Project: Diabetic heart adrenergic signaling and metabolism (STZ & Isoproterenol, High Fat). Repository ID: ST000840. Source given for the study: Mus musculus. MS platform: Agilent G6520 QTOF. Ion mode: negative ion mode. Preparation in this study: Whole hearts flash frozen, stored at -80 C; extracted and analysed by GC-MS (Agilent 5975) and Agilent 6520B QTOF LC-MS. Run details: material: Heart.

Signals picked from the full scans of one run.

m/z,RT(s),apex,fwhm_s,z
270.881,1236,1.0e3,11,-
446.228,1237,6.5e2,10,-
517.263,1238,8.4e2,10,-
464.249,1238,8.3e2,16,-
289.042,1238,8.0e2,10,-
380.888,1238,6.7e2,12,-
195.019,1240,6.9e2,48,-
490.261,1241,9.7e2,13,-
418.211,1242,7.6e2,9,-
448.249,1242,7.2e2,11,-
197.945,1243,7.9e2,51,-
283.247,1243,6.5e2,34,-
459.278,1244,8.4e2,20,-
192.900,1244,8.1e2,30,-
235.096,1244,6.8e2,22,-
253.006,1244,6.7e2,12,-
330.905,1245,1.1e3,16,-
459.286,1245,9.2e2,15,-
1159.945,1245,6.8e2,148,-
442.847,1246,8.8e2,5,-
391.229,1246,7.4e2,29,-
465.231,1246,7.0e2,4,-
603.931,1246,6.5e2,84,-
314.890,1247,1.1e3,56,-
211.067,1247,7.6e2,16,-
419.239,1247,7.0e2,8,-
490.272,1248,8.1e2,6,-
159.880,1248,7.6e2,19,-
333.159,1249,7.3e2,24,-
474.819,1249,7.0e2,50,-
966.963,1249,6.6e2,31,-
477.241,1250,1.1e3,29,-
365.208,1250,7.9e2,75,-
276.912,1250,7.1e2,8,-
491.239,1251,1.1e3,18,-
673.329,1252,7.3e2,18,-
208.058,1254,7.6e2,8,-
338.878,1255,1.0e3,23,-
235.908,1255,9.3e2,68,-
318.867,1256,1.0e3,45,-
515.259,1256,9.6e2,40,-
448.249,1256,7.7e2,38,-
465.224,1256,7.5e2,13,-
504.281,1256,7.3e2,4,-
491.245,1258,9.8e2,7,-
276.915,1258,7.9e2,33,-
212.915,1258,6.9e2,26,-
464.248,1258,6.5e2,10,-
216.901,1259,1.0e3,53,-
490.266,1259,9.0e2,7,-
450.287,1261,1.0e3,31,-
177.028,1262,8.3e2,15,-
406.225,1262,8.0e2,17,-
513.270,1262,7.0e2,10,-
345.068,1263,8.7e2,13,-
146.017,1263,8.1e2,77,-
270.918,1263,6.9e2,6,-
470.232,1263,6.7e2,62,-
477.243,1264,1.0e3,11,-
138.930,1264,9.9e2,20,-
439.853,1264,7.7e2,15,-
477.247,1265,1.1e3,46,-
505.258,1265,9.1e2,24,-
188.929,1265,8.1e2,10,-
192.057,1265,7.9e2,30,-
371.848,1265,7.3e2,20,-
490.262,1265,7.1e2,6,-
211.062,1265,6.7e2,7,-
290.891,1266,1.2e3,38,-
275.089,1267,1.1e3,59,-
276.917,1267,1.0e3,18,-
330.906,1267,9.7e2,19,-
249.022,1268,9.4e2,46,-
475.269,1268,7.9e2,24,-
395.847,1268,7.6e2,43,-
274.040,1268,6.9e2,7,-
440.848,1269,1.0e3,12,-
314.886,1269,9.9e2,14,-
134.962,1269,8.0e2,56,-
959.933,1270,9.1e2,42,-
364.219,1271,9.1e2,31,-
444.219,1271,8.6e2,44,-
459.280,1271,8.3e2,15,-
327.002,1271,7.4e2,19,-
517.253,1271,6.5e2,20,-
318.870,1272,8.1e2,9,-
247.034,1274,1.2e3,10,-
211.918,1274,8.0e2,43,-
339.016,1274,7.6e2,23,-
465.224,1274,7.3e2,9,-
338.876,1275,1.2e3,10,-
416.248,1275,9.4e2,44,-
176.966,1275,7.2e2,9,-
404.210,1275,7.0e2,33,-
120.028,1276,6.7e2,32,-
297.806,1277,7.4e2,102,-
195.021,1277,6.7e2,17,-
435.260,1278,1.3e3,26,-
365.870,1278,1.2e3,70,-
318.130,1278,7.6e2,46,-
270.886,1279,9.6e2,6,-
476.306,1279,9.0e2,45,-
515.263,1279,7.6e2,24,-
116.920,1280,1.1e3,30,-
491.243,1280,1.1e3,57,-
465.232,1281,8.5e2,28,-
490.263,1281,8.4e2,24,-
318.866,1281,8.0e2,19,-
93.026,1281,7.8e2,14,-
365.210,1282,6.9e2,11,-
529.263,1282,6.5e2,46,-
330.902,1283,1.2e3,11,-
473.257,1283,1.1e3,24,-
499.252,1283,6.9e2,19,-
368.866,1283,6.5e2,18,-
358.858,1284,6.6e2,8,-
380.884,1285,8.9e2,61,-
1121.973,1285,8.0e2,223,-
504.273,1285,7.1e2,8,-
176.883,1286,1.1e3,9,-
316.868,1286,7.6e2,19,-
459.288,1287,8.0e2,30,-
274.036,1287,6.8e2,13,-
215.900,1288,7.5e2,24,-
470.230,1288,7.2e2,48,-
325.006,1289,1.2e3,8,-
197.945,1289,9.0e2,84,-
398.842,1289,7.0e2,19,-
358.863,1289,6.7e2,78,-
504.263,1290,6.8e2,15,-
391.225,1290,6.5e2,14,-
711.907,1291,7.4e2,111,-
216.902,1292,8.3e2,32,-
253.008,1292,7.6e2,12,-
474.821,1293,9.9e2,14,-
517.251,1293,6.6e2,4,-
208.057,1293,6.6e2,24,-
828.955,1293,6.4e2,190,-
486.240,1294,7.1e2,9,-
134.962,1294,6.5e2,23,-
691.944,1295,9.9e2,173,-
444.220,1295,7.6e2,39,-
255.216,1295,6.8e2,38,-
877.910,1295,6.6e2,39,-
195.893,1296,8.6e2,8,-
459.279,1296,7.3e2,20,-
475.275,1297,9.1e2,35,-
339.018,1297,8.8e2,7,-
364.216,1297,7.0e2,56,-
325.003,1298,1.2e3,41,-
607.351,1298,7.2e2,23,-
173.064,1298,6.7e2,77,-
515.254,1299,7.9e2,6,-
152.929,1299,7.7e2,28,-
416.247,1300,9.4e2,82,-
350.841,1301,9.8e2,25,-
195.897,1302,8.4e2,10,-
515.258,1302,8.1e2,23,-
313.890,1303,8.3e2,90,-
959.934,1304,9.3e2,127,-
534.782,1304,7.0e2,17,-
499.250,1304,6.9e2,22,-
474.817,1305,8.6e2,31,1
253.005,1305,7.6e2,28,-
177.027,1305,7.6e2,18,-
304.154,1305,6.5e2,23,-
391.230,1306,7.2e2,5,-
490.273,1306,6.8e2,17,-
442.845,1307,1.1e3,160,-
938.955,1307,9.1e2,175,-
581.334,1307,7.8e2,7,-
137.926,1307,7.6e2,50,-
176.967,1307,7.3e2,16,-
473.251,1308,1.0e3,68,-
141.006,1308,9.1e2,84,-
504.276,1309,6.7e2,18,-
448.245,1310,8.4e2,17,-
134.964,1313,7.7e2,6,-
361.169,1313,6.6e2,18,-
450.285,1314,1.0e3,24,-
255.219,1314,6.6e2,11,-
324.999,1315,9.4e2,13,-
316.864,1315,8.7e2,13,-
459.283,1315,7.4e2,53,-
177.024,1315,7.3e2,11,-
372.952,1315,7.2e2,15,-
517.246,1315,6.5e2,13,-
488.262,1316,9.0e2,28,-
477.249,1316,8.4e2,10,-
318.867,1317,9.5e2,28,-
581.339,1317,9.1e2,23,-
116.920,1317,7.8e2,7,-
330.903,1318,1.3e3,36,-
435.260,1318,1.0e3,36,-
192.057,1318,7.9e2,31,-
488.257,1319,1.1e3,29,-
380.884,1319,1.0e3,50,-
195.895,1319,7.9e2,13,-
450.283,1320,7.5e2,36,-
120.027,1320,6.6e2,21,-
352.842,1321,1.0e3,8,-
289.046,1321,6.9e2,9,-
462.251,1322,8.9e2,11,-
275.091,1322,7.3e2,32,-
499.250,1322,6.8e2,22,-
283.248,1323,7.0e2,53,-
530.296,1323,6.9e2,4,-
195.020,1324,6.4e2,18,-
504.278,1324,6.4e2,9,-
252.999,1326,7.0e2,7,-
235.908,1327,8.1e2,27,-
476.305,1327,6.6e2,11,-
176.969,1328,8.7e2,27,-
177.026,1328,8.2e2,14,-
152.974,1328,7.2e2,3,-
255.217,1329,7.5e2,11,-
418.214,1329,6.8e2,10,-
372.845,1330,6.6e2,17,-
462.246,1331,1.1e3,6,-
380.878,1331,8.6e2,11,-
177.028,1332,8.3e2,12,-
491.243,1332,7.8e2,15,-
137.927,1332,7.4e2,35,-
273.870,1332,7.1e2,8,-
138.928,1333,9.8e2,12,-
176.912,1333,9.6e2,9,-
174.045,1333,9.0e2,9,-
503.248,1334,1.1e3,10,-
316.869,1334,9.4e2,45,-
534.782,1334,7.0e2,23,-
332.897,1334,6.9e2,23,-
504.271,1334,6.8e2,8,-
208.056,1334,6.4e2,27,-
318.868,1335,1.2e3,27,-
397.844,1335,1.1e3,62,-
283.247,1336,7.0e2,21,-
444.221,1338,6.7e2,10,-
235.910,1339,9.1e2,10,-
215.903,1339,6.5e2,9,-
216.904,1340,8.6e2,17,-
505.250,1340,7.2e2,52,-
195.898,1340,7.1e2,9,-
581.338,1340,6.7e2,10,-
177.021,1340,6.4e2,9,-
397.841,1341,1.1e3,10,-
254.943,1341,9.1e2,13,-
488.263,1342,7.2e2,6,-
255.217,1342,6.9e2,19,-
134.963,1343,8.4e2,24,-
249.023,1343,6.5e2,36,-
408.261,1345,1.0e3,78,-
276.916,1345,1.0e3,5,-
141.006,1345,8.3e2,21,-
195.893,1347,7.1e2,13,-
515.259,1347,7.0e2,32,-
501.239,1348,7.8e2,62,-
1039.993,1349,8.0e2,120,-
235.911,1349,7.3e2,9,-
273.868,1350,9.2e2,12,-
473.256,1351,9.2e2,48,-
408.259,1352,1.0e3,16,-
188.927,1352,8.1e2,88,-
432.237,1352,7.5e2,10,-
235.907,1352,6.5e2,10,-
380.881,1354,1.0e3,25,-
488.260,1354,9.6e2,45,-
490.257,1354,7.3e2,6,-
491.246,1354,7.1e2,26,-
177.028,1355,7.7e2,9,-
500.820,1355,7.2e2,10,-
270.883,1357,9.5e2,10,-
517.253,1358,6.9e2,14,-
324.999,1359,7.9e2,9,-
356.973,1360,7.6e2,6,-
447.253,1361,1.2e3,55,-
313.891,1362,1.2e3,24,-
1039.997,1362,7.4e2,15,-
981.244,1363,7.1e2,14,-
513.268,1363,6.4e2,17,-
247.033,1364,1.2e3,12,-
273.867,1364,7.5e2,20,-
176.968,1365,7.6e2,26,-
235.909,1365,7.6e2,63,-
412.802,1366,7.8e2,81,-
1039.987,1366,7.5e2,22,-
176.909,1367,1.1e3,8,-
432.239,1368,7.2e2,15,-
1009.961,1368,7.2e2,56,-
254.891,1368,6.5e2,13,-
138.929,1369,1.1e3,43,-
390.233,1369,9.8e2,56,-
270.881,1369,7.2e2,15,-
475.266,1369,6.7e2,15,-
477.242,1369,6.5e2,8,-
325.001,1370,8.2e2,51,-
141.006,1370,8.1e2,47,-
195.019,1372,7.5e2,25,-
216.903,1373,8.6e2,37,-
332.895,1373,8.3e2,39,-
116.920,1374,7.9e2,9,-
434.275,1376,9.8e2,87,-
215.900,1376,7.3e2,41,-
1039.999,1377,8.1e2,6,-
120.029,1377,6.7e2,30,-
198.893,1377,6.4e2,30,-
416.249,1378,7.6e2,36,-
176.971,1378,6.6e2,6,-
275.091,1379,1.1e3,98,-
313.889,1381,1.0e3,39,-
254.943,1381,8.6e2,16,-
290.888,1382,1.2e3,26,-
503.255,1382,9.8e2,7,-
318.130,1382,6.8e2,48,-
247.031,1384,1.1e3,22,-
991.913,1384,7.1e2,50,-
280.888,1384,6.6e2,27,-
578.788,1385,6.5e2,75,-
192.056,1386,8.2e2,36,-
208.057,1388,8.5e2,70,-
435.261,1388,8.1e2,26,-
477.246,1388,9.7e2,9,-
253.004,1388,7.1e2,24,-
380.885,1390,1.0e3,11,-
283.249,1392,7.7e2,29,-
209.920,1393,1.2e3,50,-
477.241,1394,9.5e2,19,-
255.218,1395,7.2e2,37,-
380.879,1396,1.0e3,6,-
1009.967,1396,6.7e2,24,-
379.891,1396,6.5e2,48,-
394.837,1396,6.5e2,17,-
332.898,1397,9.8e2,21,-
711.908,1397,6.5e2,23,-
197.946,1398,8.8e2,10,-
691.947,1398,7.7e2,38,-
197.943,1399,8.8e2,12,-
432.243,1399,7.3e2,51,-
430.812,1399,6.9e2,32,-
439.854,1400,9.4e2,97,-
280.889,1401,6.5e2,9,-
491.240,1402,7.4e2,15,-
477.243,1404,8.2e2,51,-
503.252,1405,1.1e3,76,-
1039.995,1405,9.4e2,63,-
578.789,1405,7.3e2,22,-
475.817,1405,7.1e2,25,-
380.880,1406,1.1e3,9,-
462.247,1407,6.8e2,29,-
489.252,1408,1.1e3,61,-
176.968,1408,9.4e2,50,-
276.912,1408,9.1e2,8,-
216.904,1408,7.7e2,21,-
959.935,1409,9.0e2,45,-
463.244,1411,1.0e3,12,-
138.929,1412,1.0e3,95,-
254.944,1413,7.9e2,7,-
316.865,1414,1.0e3,25,-
177.028,1414,8.6e2,55,-
380.883,1416,1.1e3,14,-
273.868,1416,8.3e2,43,-
318.131,1416,7.3e2,46,-
463.250,1418,9.2e2,18,-
442.843,1418,8.4e2,9,-
462.247,1418,6.9e2,26,-
176.914,1421,1.2e3,20,-
290.887,1421,8.7e2,21,-
423.257,1421,7.7e2,25,-
500.814,1422,9.7e2,67,1
711.909,1422,7.0e2,157,-
275.865,1422,6.5e2,18,-
332.897,1423,9.4e2,9,-
358.862,1424,1.2e3,71,-
390.234,1424,8.3e2,58,-
313.888,1424,7.6e2,8,-
441.852,1425,8.6e2,14,-
254.941,1425,8.5e2,24,-
134.886,1425,7.1e2,13,-
98.944,1426,8.0e2,44,-
253.005,1426,8.0e2,26,-
247.035,1428,1.1e3,7,-
325.000,1428,7.1e2,24,-
235.910,1429,7.2e2,25,-
313.892,1430,1.2e3,44,-
188.927,1430,8.6e2,114,-
439.850,1431,9.6e2,21,-
254.890,1431,6.5e2,60,-
247.030,1432,1.3e3,42,-
365.872,1433,1.1e3,65,-
152.928,1433,9.2e2,52,-
176.965,1433,6.6e2,5,-
290.889,1434,1.1e3,12,-
316.870,1434,9.7e2,14,-
255.218,1434,8.6e2,35,-
463.244,1435,7.3e2,11,-
141.003,1435,6.9e2,13,-
146.018,1436,6.9e2,47,-
197.947,1437,8.5e2,8,-
280.888,1437,7.6e2,31,-
176.912,1438,1.2e3,17,-
456.809,1438,1.2e3,94,1
